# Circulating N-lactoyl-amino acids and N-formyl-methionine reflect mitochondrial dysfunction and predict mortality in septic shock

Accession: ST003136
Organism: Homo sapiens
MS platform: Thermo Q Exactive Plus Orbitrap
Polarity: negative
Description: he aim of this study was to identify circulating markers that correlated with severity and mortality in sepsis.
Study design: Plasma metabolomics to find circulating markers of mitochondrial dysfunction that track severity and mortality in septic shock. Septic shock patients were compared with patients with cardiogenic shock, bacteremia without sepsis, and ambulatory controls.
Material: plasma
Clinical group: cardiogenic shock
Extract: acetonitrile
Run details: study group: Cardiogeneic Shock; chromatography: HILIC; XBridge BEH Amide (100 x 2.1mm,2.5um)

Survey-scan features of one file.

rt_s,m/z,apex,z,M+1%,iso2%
310,100.031,2.2e6,-,-,-
310,372.130,2.0e6,-,-,-
310,379.146,2.0e6,-,-,-
310,310.097,1.7e6,1,11,27
310,73.030,1.5e6,-,-,-
310,117.038,1.5e6,-,-,-
310,315.094,1.1e6,-,-,-
310,371.160,1.1e6,-,-,-
310,166.062,1.1e6,-,-,-
311,245.078,2.9e6,1,9,-
311,72.993,2.5e6,-,-,-
311,75.009,1.8e6,-,-,-
311,83.014,1.8e6,-,-,-
311,75.000,1.3e6,-,-,-
313,367.105,8.7e6,1,14,3
313,373.125,8.1e6,1,8,-
313,366.109,2.4e6,-,-,-
313,221.067,1.3e6,1,10,36
314,102.056,3.0e6,-,-,-
314,282.084,8.4e5,-,-,-
315,256.991,2.5e6,-,-,-
315,249.024,1.6e6,-,-,-
315,342.120,1.5e6,1,21,-
315,116.929,1.4e6,-,-,-
315,319.067,1.3e6,1,13,-
315,278.070,1.3e6,-,-,-
316,167.021,2.6e8,1,5,1
316,335.050,8.8e7,1,10,1
316,165.005,1.6e7,1,5,12
316,166.013,8.9e6,-,-,-
316,357.032,4.7e6,-,-,-
316,183.016,4.3e6,1,6,-
316,315.042,3.8e6,1,10,-
316,168.018,3.7e6,1,5,-
316,181.000,2.3e6,-,-,-
316,278.125,1.6e6,-,-,-
316,145.014,1.4e6,1,7,-
316,347.085,9.7e5,-,-,-
316,124.015,8.8e5,-,-,-
317,154.966,9.6e5,-,-,-
321,165.040,3.8e6,1,5,-
321,323.079,1.4e6,-,-,-
321,303.058,8.4e5,1,12,-
323,149.046,2.9e6,1,5,-
323,367.105,1.3e6,-,-,-
323,373.126,1.2e6,-,-,-
323,155.046,9.7e5,1,7,-
326,158.989,8.5e6,-,-,-
326,83.025,1.3e6,1,3,-
326,191.056,9.8e5,-,-,-
327,89.025,6.0e6,-,-,-
327,114.980,2.8e6,-,-,-
327,71.014,1.9e6,-,-,-
327,143.035,1.1e6,-,-,-
328,88.040,1.3e6,-,-,-
328,156.925,1.1e6,-,-,-
330,156.991,2.9e8,1,4,8
330,352.945,2.7e7,1,9,21
330,254.968,1.4e7,1,6,14
330,450.922,1.2e7,1,11,29
330,139.976,6.0e6,1,3,7
330,548.899,4.3e6,1,15,36
330,310.935,4.2e6,1,7,22
330,408.911,3.3e6,-,-,-
330,142.975,2.6e6,1,5,8
330,130.051,2.4e6,1,6,-
330,646.876,1.7e6,1,14,33
330,506.888,1.4e6,1,14,39
330,228.028,1.0e6,-,-,-
330,686.811,9.6e5,1,19,47
330,410.909,9.0e5,1,12,-
332,384.982,4.6e6,1,6,22
332,381.972,3.2e6,1,10,20
332,482.959,2.9e6,1,8,28
332,287.005,2.2e6,-,-,-
332,479.949,2.0e6,1,13,28
332,283.995,1.4e6,-,-,-
333,91.051,6.8e7,1,0,-
333,189.028,4.8e7,1,2,8
333,186.017,3.1e7,1,6,7
333,218.054,1.6e7,1,3,6
333,221.064,1.2e7,-,-,-
333,215.044,5.5e6,1,6,9
333,156.985,1.9e6,-,-,-
333,90.047,1.7e6,-,-,-
333,156.996,1.7e6,-,-,-
333,89.044,1.5e6,-,-,-
333,414.008,1.1e6,-,-,-
333,580.936,1.0e6,1,11,42
335,228.039,1.6e6,1,6,8
335,130.062,1.3e6,-,-,-
335,231.058,1.2e6,-,-,-
335,168.078,1.2e6,1,9,-
335,91.059,1.2e6,-,-,-
335,157.057,1.2e6,-,-,-
335,133.081,1.0e6,-,-,-
335,156.927,9.3e5,-,-,-
336,158.970,2.1e6,1,5,9
336,294.903,1.9e6,1,5,20
336,392.880,1.1e6,1,11,33
